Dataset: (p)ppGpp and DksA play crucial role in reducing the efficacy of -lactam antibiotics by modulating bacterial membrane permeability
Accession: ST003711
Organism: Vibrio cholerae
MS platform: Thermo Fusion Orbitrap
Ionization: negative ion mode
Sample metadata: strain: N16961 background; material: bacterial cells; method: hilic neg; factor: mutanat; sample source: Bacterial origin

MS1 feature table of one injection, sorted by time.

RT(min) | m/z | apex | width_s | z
7.44 | 996.9907 | 3.8e4 | 9 | -
7.44 | 854.9983 | 3.7e4 | 11 | -
7.44 | 141.0867 | 3.6e4 | 12 | -
7.44 | 528.9851 | 3.6e4 | 11 | -
7.44 | 903.5086 | 3.4e4 | 11 | -
7.44 | 967.9691 | 3.4e4 | 12 | -
7.44 | 831.0360 | 3.3e4 | 11 | -
7.44 | 303.6115 | 3.1e4 | 14 | -
7.44 | 686.5201 | 3.1e4 | 7 | -
7.44 | 610.9885 | 3.0e4 | 14 | -
7.44 | 720.0117 | 2.8e4 | 12 | -
7.44 | 938.9484 | 2.7e4 | 9 | -
7.44 | 944.5096 | 2.7e4 | 7 | -
7.44 | 773.4956 | 2.7e4 | 12 | -
7.44 | 913.0393 | 2.6e4 | 9 | -
7.44 | 389.0601 | 2.6e4 | 14 | -
7.44 | 385.0087 | 2.5e4 | 14 | -
7.44 | 722.4623 | 2.5e4 | 11 | 2
7.44 | 804.4648 | 2.2e4 | 14 | -
7.44 | 978.0019 | 2.2e4 | 9 | -
7.44 | 648.4740 | 1.9e4 | 14 | -
7.44 | 528.9675 | 1.9e4 | 21 | -
7.44 | 140.0089 | 1.5e4 | 16 | -
7.47 | 884.0184 | 4.8e4 | 7 | -
7.47 | 843.0163 | 4.8e4 | 9 | -
7.47 | 891.5289 | 4.6e4 | 7 | -
7.47 | 577.0099 | 4.1e4 | 18 | -
7.47 | 575.4958 | 3.9e4 | 12 | -
7.47 | 727.5222 | 3.8e4 | 12 | -
7.47 | 623.9827 | 3.8e4 | 11 | -
7.47 | 553.0117 | 3.5e4 | 16 | -
7.47 | 705.9859 | 3.3e4 | 11 | -
7.47 | 645.0166 | 3.2e4 | 9 | -
7.47 | 561.9812 | 2.9e4 | 16 | -
7.47 | 787.9885 | 2.7e4 | 12 | -
7.47 | 691.2092 | 2.5e4 | 9 | -
7.47 | 613.9606 | 1.9e4 | 12 | -
7.47 | 305.0771 | 1.9e4 | 12 | -
7.47 | 904.9859 | 1.9e4 | 14 | -
7.47 | 281.9823 | 1.7e4 | 14 | -
7.50 | 664.9840 | 4.8e4 | 12 | -
7.50 | 717.9669 | 4.1e4 | 11 | -
7.50 | 716.9971 | 4.1e4 | 11 | -
7.50 | 582.9815 | 4.1e4 | 5 | -
7.50 | 140.9186 | 3.4e4 | 16 | -
7.50 | 942.9424 | 3.3e4 | 7 | -
7.50 | 225.1108 | 3.3e4 | 18 | -
7.50 | 606.9991 | 2.4e4 | 18 | -
7.50 | 141.0479 | 1.9e4 | 18 | -
7.50 | 141.0612 | 1.7e4 | 19 | -
7.50 | 654.9618 | 1.6e4 | 14 | -
7.53 | 712.9632 | 4.8e4 | 7 | -
7.53 | 630.9602 | 3.8e4 | 7 | -
7.53 | 688.9453 | 3.3e4 | 5 | -
7.56 | 204.9707 | 3.3e4 | 7 | -
7.56 | 286.9739 | 2.7e4 | 7 | -
7.56 | 466.9541 | 1.7e4 | 9 | -
7.59 | 302.9478 | 2.3e4 | 12 | -
7.59 | 74.9617 | 1.7e4 | 14 | -
7.59 | 566.9230 | 1.1e4 | 9 | -
7.59 | 304.9400 | 8.8e3 | 11 | -
7.59 | 450.9230 | 8.0e3 | 7 | -
7.59 | 104.9537 | 5.9e3 | 23 | -
7.62 | 220.9446 | 2.5e4 | 23 | -
7.62 | 116.9284 | 1.8e4 | 94 | -
7.62 | 484.9199 | 1.4e4 | 11 | -
7.62 | 118.9516 | 1.4e4 | 35 | -
7.62 | 482.9280 | 1.2e4 | 18 | -
7.62 | 622.9159 | 1.0e4 | 19 | -
7.62 | 630.9032 | 8.7e3 | 9 | -
7.62 | 466.8967 | 7.6e3 | 16 | -
7.62 | 360.9065 | 6.8e3 | 16 | -
7.62 | 368.9196 | 6.5e3 | 14 | -
7.62 | 524.9128 | 5.9e3 | 7 | -
7.62 | 540.9701 | 5.5e3 | 11 | -
7.62 | 286.9166 | 5.0e3 | 9 | -
7.62 | 120.9486 | 4.9e3 | 25 | -
7.65 | 125.0430 | 4.9e4 | 9 | -
7.65 | 442.9355 | 1.9e4 | 25 | -
7.65 | 524.9385 | 1.7e4 | 18 | -
7.65 | 336.9453 | 1.6e4 | 23 | -
7.65 | 320.9140 | 1.4e4 | 25 | -
7.65 | 582.8971 | 1.3e4 | 14 | -
7.65 | 402.9170 | 1.3e4 | 16 | -
7.65 | 500.8939 | 1.3e4 | 18 | -
7.65 | 564.9312 | 1.1e4 | 12 | -
7.65 | 119.9468 | 1.0e4 | 21 | -
7.65 | 376.8805 | 8.5e3 | 23 | -
7.65 | 442.9095 | 8.4e3 | 14 | -
7.65 | 144.9754 | 7.9e3 | 12 | -
7.65 | 622.8327 | 7.3e3 | 18 | -
7.65 | 704.9194 | 6.4e3 | 11 | -
7.65 | 662.9084 | 6.0e3 | 19 | -
7.65 | 646.8772 | 5.8e3 | 14 | -
7.65 | 622.8901 | 5.8e3 | 9 | -
7.65 | 146.0457 | 5.7e3 | 89 | -
7.65 | 664.9007 | 5.4e3 | 11 | -
7.65 | 473.2183 | 4.7e3 | 51 | -
7.68 | 360.9324 | 2.9e4 | 41 | -
7.68 | 458.9669 | 1.3e4 | 20 | -
7.68 | 384.8936 | 7.5e3 | 16 | -
7.68 | 146.9658 | 7.5e3 | 30 | -
7.68 | 564.8736 | 7.3e3 | 18 | -
7.68 | 298.9318 | 6.6e3 | 35 | -
7.68 | 548.9000 | 6.3e3 | 11 | -
7.68 | 322.9112 | 6.2e3 | 21 | -
7.68 | 380.9350 | 5.4e3 | 27 | -
7.71 | 238.9108 | 2.1e4 | 37 | -
7.71 | 318.9218 | 1.9e4 | 32 | -
7.71 | 540.9127 | 1.2e4 | 37 | -
7.71 | 338.9890 | 1.0e4 | 115 | -
7.71 | 338.8853 | 8.8e3 | 58 | -
7.71 | 240.9080 | 8.7e3 | 19 | -
7.71 | 498.9020 | 8.6e3 | 27 | -
7.71 | 302.8905 | 8.0e3 | 23 | -
7.71 | 418.9484 | 7.7e3 | 14 | -
7.71 | 332.0592 | 6.0e3 | 11 | -
7.71 | 420.8885 | 5.8e3 | 30 | -
7.71 | 196.9001 | 5.7e3 | 37 | -
7.71 | 502.8915 | 5.6e3 | 16 | -
7.71 | 540.8293 | 5.5e3 | 25 | -
7.71 | 556.8605 | 5.5e3 | 28 | -
7.71 | 580.8478 | 5.5e3 | 27 | -
7.71 | 171.0063 | 4.7e3 | 50 | -
7.71 | 256.9393 | 4.4e3 | 39 | -
7.74 | 434.2663 | 3.8e4 | 205 | -
7.74 | 418.8909 | 1.4e4 | 27 | -
7.74 | 400.9249 | 1.2e4 | 21 | -
7.74 | 434.9224 | 9.5e3 | 30 | -
7.74 | 638.8899 | 8.2e3 | 41 | -
7.74 | 580.9051 | 7.4e3 | 25 | -
7.74 | 312.9009 | 6.8e3 | 25 | -
7.74 | 458.8836 | 6.8e3 | 23 | -
7.74 | 296.9527 | 6.6e3 | 37 | -
7.74 | 264.9535 | 6.0e3 | 14 | -
7.74 | 326.1879 | 5.5e3 | 57 | -
7.74 | 278.9034 | 5.3e3 | 27 | -
7.74 | 704.8359 | 5.1e3 | 9 | -
7.74 | 108.0214 | 4.6e3 | 16 | -
7.74 | 558.8546 | 4.5e3 | 12 | -
7.74 | 662.8510 | 4.5e3 | 28 | -
7.77 | 236.9186 | 2.6e4 | 124 | -
7.77 | 94.9249 | 2.3e4 | 97 | -
7.77 | 336.8880 | 1.9e4 | 48 | -
7.77 | 254.9422 | 1.2e4 | 37 | -
7.77 | 598.8714 | 9.2e3 | 28 | -
7.77 | 518.8655 | 6.9e3 | 23 | -
7.77 | 638.8071 | 6.1e3 | 21 | -
7.77 | 123.0086 | 5.4e3 | 158 | -
7.80 | 92.9278 | 3.3e4 | 110 | -
7.80 | 294.9605 | 1.9e4 | 186 | -
7.80 | 516.8677 | 1.3e4 | 27 | -
7.80 | 220.8873 | 7.3e3 | 73 | -
7.80 | 312.8435 | 6.1e3 | 83 | -
7.80 | 482.8707 | 5.8e3 | 35 | -
7.80 | 131.0348 | 5.6e3 | 99 | -
7.80 | 572.8345 | 5.6e3 | 50 | -
7.80 | 264.9136 | 5.6e3 | 94 | -
7.80 | 492.8235 | 4.9e3 | 23 | -
7.80 | 638.8638 | 4.8e3 | 14 | -
7.80 | 296.8747 | 4.7e3 | 41 | -
7.80 | 135.0310 | 4.6e3 | 21 | -
7.80 | 412.8753 | 4.4e3 | 14 | -
7.82 | 278.9293 | 4.6e4 | 226 | -
7.82 | 352.9192 | 1.4e4 | 55 | -
7.82 | 78.9589 | 1.1e4 | 82 | -
7.82 | 180.8399 | 1.1e4 | 28 | -
7.82 | 614.8454 | 8.7e3 | 34 | -
7.82 | 474.8575 | 8.0e3 | 35 | -
7.82 | 128.9594 | 6.9e3 | 168 | -
7.82 | 592.7982 | 5.2e3 | 19 | -
7.82 | 135.8946 | 4.7e3 | 113 | -
7.82 | 362.9305 | 4.5e3 | 27 | -
7.85 | 416.8989 | 1.2e4 | 27 | -
7.85 | 294.8773 | 1.0e4 | 43 | -
7.85 | 259.0226 | 9.8e3 | 64 | -
7.85 | 474.9408 | 9.3e3 | 48 | -
7.85 | 214.8663 | 7.4e3 | 34 | -
7.85 | 220.7929 | 6.3e3 | 11 | -
7.85 | 314.8407 | 5.3e3 | 64 | -
7.85 | 394.9297 | 4.4e3 | 37 | -
7.88 | 154.0621 | 1.2e4 | 97 | -
7.88 | 450.8964 | 9.1e3 | 41 | -
7.88 | 396.9089 | 8.1e3 | 41 | -
7.88 | 514.8760 | 7.3e3 | 73 | -
7.88 | 410.8204 | 6.3e3 | 25 | -
7.88 | 238.9167 | 4.5e3 | 12 | -
7.91 | 98.9667 | 4.6e4 | 28 | -
7.91 | 133.0141 | 4.2e4 | 27 | -
7.91 | 392.8545 | 9.0e3 | 46 | -
7.91 | 436.8624 | 8.1e3 | 50 | -
7.91 | 123.0279 | 5.8e3 | 58 | -
7.91 | 280.9086 | 5.3e3 | 19 | -
7.91 | 556.8032 | 5.0e3 | 21 | -
7.91 | 616.8427 | 4.8e3 | 23 | -
7.94 | 88.0402 | 1.4e4 | 756 | -
7.94 | 435.2697 | 1.2e4 | 140 | -
7.94 | 574.8281 | 5.6e3 | 30 | -
7.94 | 129.0191 | 5.1e3 | 165 | -
7.94 | 162.9398 | 5.0e3 | 28 | -
7.94 | 410.8779 | 4.4e3 | 25 | -
7.97 | 376.9063 | 2.5e4 | 482 | -
7.97 | 434.8647 | 1.3e4 | 64 | -
7.97 | 532.8417 | 1.1e4 | 69 | -
7.97 | 328.8748 | 9.0e3 | 57 | -
7.97 | 534.8395 | 7.1e3 | 60 | -
7.97 | 490.8316 | 7.0e3 | 85 | -
7.97 | 93.0092 | 6.5e3 | 69 | -
7.97 | 426.8518 | 5.8e3 | 87 | -
7.97 | 372.8645 | 5.0e3 | 53 | -
7.97 | 436.9199 | 4.4e3 | 23 | -
8.00 | 458.9095 | 1.6e4 | 48 | -
8.00 | 354.9167 | 7.6e3 | 41 | -
8.00 | 590.8025 | 5.4e3 | 41 | -
8.00 | 596.8794 | 5.1e3 | 39 | -
8.00 | 428.8490 | 5.0e3 | 46 | -
8.00 | 108.0210 | 4.7e3 | 11 | -
8.00 | 494.8862 | 4.4e3 | 57 | -
8.03 | 191.0197 | 1.3e4 | 96 | -
8.03 | 390.2945 | 7.2e3 | 74 | -
8.03 | 330.8719 | 5.8e3 | 46 | -
8.03 | 588.8087 | 5.2e3 | 108 | -
8.03 | 596.8221 | 5.2e3 | 21 | -
8.03 | 632.8173 | 4.7e3 | 21 | -
8.06 | 310.8513 | 1.3e4 | 168 | -
8.06 | 375.2485 | 7.8e3 | 129 | -
8.06 | 380.8895 | 4.5e3 | 30 | -
8.09 | 630.8196 | 9.3e3 | 50 | -
8.09 | 510.7949 | 6.1e3 | 69 | -
8.09 | 412.8178 | 6.0e3 | 92 | -
8.09 | 155.0712 | 5.5e3 | 90 | -
8.09 | 214.9495 | 5.4e3 | 23 | -
8.09 | 154.9281 | 5.3e3 | 99 | -
8.09 | 378.2280 | 5.2e3 | 64 | -
8.09 | 548.7904 | 4.9e3 | 20 | -
8.09 | 312.9268 | 4.7e3 | 85 | -
8.12 | 346.0560 | 8.2e3 | 69 | -
8.12 | 115.0035 | 8.1e3 | 74 | -
8.12 | 412.8829 | 7.1e3 | 44 | -
8.12 | 420.2507 | 6.4e3 | 211 | -
8.12 | 136.9225 | 4.9e3 | 53 | -
8.15 | 400.8675 | 6.9e3 | 57 | -
8.15 | 132.0566 | 5.6e3 | 23 | -
8.15 | 134.8659 | 5.6e3 | 66 | -
8.18 | 134.8647 | 6.4e3 | 71 | -
8.21 | 133.0141 | 4.2e4 | 25 | -
8.21 | 96.9599 | 5.4e3 | 244 | -
8.21 | 177.0920 | 5.4e3 | 152 | -
8.21 | 498.8445 | 4.8e3 | 37 | -
8.21 | 117.9546 | 4.4e3 | 43 | -
8.24 | 254.8848 | 3.0e4 | 275 | -
8.24 | 556.8867 | 9.2e3 | 71 | -
8.24 | 514.8186 | 7.1e3 | 73 | -
8.24 | 238.9167 | 4.7e3 | 39 | -
8.27 | 334.8957 | 1.7e4 | 239 | -
8.27 | 194.9466 | 1.3e4 | 152 | -
8.27 | 392.9378 | 1.3e4 | 629 | -
8.27 | 270.9161 | 1.3e4 | 337 | -
8.27 | 354.8594 | 1.3e4 | 267 | -
8.27 | 212.8741 | 9.4e3 | 97 | -
8.27 | 280.9274 | 7.8e3 | 58 | -
8.27 | 110.0246 | 7.5e3 | 87 | -
8.27 | 272.9135 | 6.7e3 | 228 | -
8.27 | 444.8233 | 6.1e3 | 48 | -
8.27 | 290.8614 | 6.0e3 | 87 | -
8.27 | 474.8000 | 5.9e3 | 44 | -
8.27 | 362.8907 | 5.0e3 | 28 | -
8.27 | 147.0297 | 5.0e3 | 145 | -
8.27 | 354.8412 | 4.8e3 | 32 | -
8.30 | 232.8374 | 7.1e3 | 122 | -
8.30 | 191.1077 | 6.4e3 | 110 | -
8.30 | 143.9154 | 5.6e3 | 110 | -
8.30 | 96.0089 | 5.2e3 | 53 | -
8.30 | 380.8896 | 4.9e3 | 58 | -
8.30 | 157.0517 | 4.5e3 | 35 | -
8.33 | 158.9700 | 2.9e4 | 50 | -
8.33 | 256.8821 | 1.1e4 | 175 | -
8.33 | 432.8728 | 9.4e3 | 143 | -
8.33 | 314.9058 | 8.7e3 | 58 | -
8.33 | 387.2755 | 7.3e3 | 76 | -
8.33 | 508.7975 | 6.5e3 | 48 | -
8.33 | 572.7772 | 5.8e3 | 64 | -
8.33 | 382.8866 | 5.0e3 | 60 | -
8.33 | 141.0555 | 4.7e3 | 94 | -
8.33 | 248.8688 | 4.7e3 | 136 | -
8.33 | 163.0763 | 4.4e3 | 25 | -
8.36 | 134.8945 | 3.3e4 | 149 | -
8.36 | 250.1450 | 1.3e4 | 396 | -
8.36 | 330.8147 | 9.9e3 | 250 | -
8.36 | 378.8856 | 8.0e3 | 205 | -
8.36 | 280.9085 | 5.7e3 | 41 | -
8.36 | 384.7840 | 5.4e3 | 55 | -
8.36 | 632.8171 | 4.5e3 | 23 | -
8.39 | 143.0712 | 3.3e4 | 64 | -
8.42 | 205.1598 | 7.0e3 | 151 | -
8.42 | 143.9783 | 5.3e3 | 74 | -
8.45 | 118.9694 | 3.3e4 | 186 | -
8.45 | 178.8404 | 1.1e4 | 179 | -
8.45 | 426.7942 | 8.6e3 | 205 | -
8.45 | 654.8638 | 6.1e3 | 78 | -
8.45 | 386.7816 | 5.4e3 | 19 | -
8.45 | 220.7929 | 5.0e3 | 58 | -
8.45 | 466.7870 | 4.6e3 | 69 | -
8.47 | 368.8932 | 1.5e4 | 471 | -
8.50 | 404.7473 | 5.2e3 | 19 | -
8.53 | 243.0754 | 4.0e4 | 14 | 1
8.53 | 227.1014 | 3.0e4 | 14 | -
8.53 | 165.0192 | 2.6e4 | 712 | -
8.53 | 219.0309 | 2.3e4 | 12 | -
8.53 | 246.0499 | 1.1e4 | 14 | -
8.53 | 180.8397 | 9.8e3 | 12 | -
8.53 | 205.0539 | 5.9e3 | 11 | -
8.53 | 227.9829 | 5.6e3 | 225 | -
8.53 | 230.9235 | 4.5e3 | 25 | -
8.56 | 221.0280 | 8.3e3 | 9 | -
8.56 | 230.0759 | 8.3e3 | 14 | -
8.56 | 388.8385 | 6.2e3 | 142 | -
8.56 | 127.0763 | 5.7e3 | 55 | -
8.56 | 114.0559 | 4.8e3 | 87 | -
8.59 | 133.0141 | 4.1e4 | 69 | -
8.59 | 178.8429 | 1.5e4 | 275 | -
8.59 | 203.0569 | 1.5e4 | 14 | -
8.59 | 230.8403 | 1.1e4 | 136 | -
8.59 | 245.0547 | 5.7e3 | 12 | -
8.59 | 406.9494 | 4.7e3 | 67 | -
8.62 | 131.0824 | 2.0e4 | 14 | -
8.62 | 247.0372 | 7.8e3 | 11 | -
8.62 | 169.0869 | 6.4e3 | 267 | -
8.62 | 140.9191 | 5.2e3 | 28 | -
8.62 | 346.9283 | 4.7e3 | 21 | -
8.62 | 257.2399 | 4.6e3 | 73 | -
8.65 | 228.2051 | 1.6e4 | 317 | -
8.65 | 234.9759 | 1.3e4 | 708 | -
8.65 | 271.0816 | 9.8e3 | 14 | -
8.65 | 180.8398 | 9.2e3 | 9 | -
8.65 | 255.1077 | 8.6e3 | 18 | -
8.65 | 322.8014 | 4.6e3 | 53 | -
8.65 | 171.0063 | 4.4e3 | 11 | -
8.68 | 330.8798 | 8.2e3 | 120 | -
8.68 | 144.0664 | 6.3e3 | 66 | -
8.71 | 416.8414 | 7.7e3 | 89 | -
8.71 | 157.0513 | 4.9e3 | 28 | -
8.71 | 473.2184 | 4.5e3 | 12 | -
8.74 | 143.0712 | 3.2e4 | 46 | -
8.74 | 328.8174 | 1.3e4 | 179 | -
8.74 | 269.2488 | 7.9e3 | 219 | -
8.74 | 119.0249 | 7.0e3 | 81 | -
8.77 | 166.0508 | 7.4e3 | 92 | -
8.77 | 646.7935 | 7.1e3 | 120 | -
8.77 | 442.8259 | 7.1e3 | 166 | -
8.77 | 574.8589 | 4.5e3 | 30 | -
8.77 | 596.8220 | 4.4e3 | 18 | -
8.80 | 508.7976 | 5.2e3 | 25 | -
8.83 | 306.8353 | 6.1e3 | 80 | -
8.83 | 215.0328 | 5.4e3 | 96 | -
8.86 | 132.8677 | 8.7e3 | 110 | -
8.89 | 450.8386 | 1.5e4 | 356 | -
8.89 | 170.9021 | 8.4e3 | 106 | -
8.89 | 502.7243 | 5.0e3 | 39 | -
8.89 | 604.7829 | 4.9e3 | 28 | -
8.89 | 130.9571 | 4.8e3 | 89 | -
8.92 | 106.0409 | 1.5e4 | 78 | -
8.92 | 136.8916 | 1.1e4 | 136 | -
8.92 | 339.2001 | 6.0e3 | 186 | -
8.92 | 154.9472 | 4.9e3 | 67 | -
8.95 | 129.0555 | 3.6e4 | 48 | -
8.95 | 142.0201 | 3.2e4 | 51 | -
8.95 | 161.0454 | 9.0e3 | 152 | -
8.95 | 468.8679 | 6.6e3 | 108 | -
8.95 | 630.8198 | 6.4e3 | 87 | -
8.95 | 158.0821 | 5.5e3 | 80 | -
8.95 | 362.9379 | 5.3e3 | 19 | -
8.95 | 622.7492 | 5.1e3 | 39 | -
8.98 | 311.1689 | 3.3e4 | 387 | -
8.98 | 232.9755 | 7.8e3 | 27 | -
8.98 | 130.0508 | 5.5e3 | 128 | -
9.01 | 550.8137 | 9.0e3 | 108 | -
9.01 | 224.7904 | 5.5e3 | 35 | -
9.01 | 132.0566 | 4.8e3 | 80 | -
9.01 | 484.8420 | 4.7e3 | 37 | -
9.04 | 152.0352 | 1.5e4 | 296 | -
9.04 | 473.2184 | 5.5e3 | 23 | -
9.04 | 172.0628 | 4.6e3 | 39 | -
9.07 | 157.0516 | 5.5e3 | 28 | -
9.07 | 161.9445 | 5.3e3 | 253 | -
9.07 | 452.8183 | 4.5e3 | 44 | -
9.09 | 444.8233 | 5.9e3 | 43 | -
9.09 | 476.8627 | 4.7e3 | 60 | -
9.12 | 648.7910 | 6.2e3 | 67 | -
9.12 | 624.7464 | 5.8e3 | 177 | -
9.12 | 136.9225 | 5.6e3 | 308 | -
9.12 | 122.0358 | 4.8e3 | 81 | -
9.12 | 486.8156 | 4.5e3 | 113 | -
9.15 | 180.8399 | 1.1e4 | 60 | -
9.15 | 135.0309 | 5.2e3 | 21 | -
9.18 | 125.8994 | 5.6e3 | 34 | -
9.18 | 382.8864 | 4.7e3 | 30 | -
9.21 | 201.0255 | 3.6e4 | 156 | -
9.21 | 338.7755 | 4.7e3 | 27 | -
9.21 | 336.8937 | 4.7e3 | 124 | -
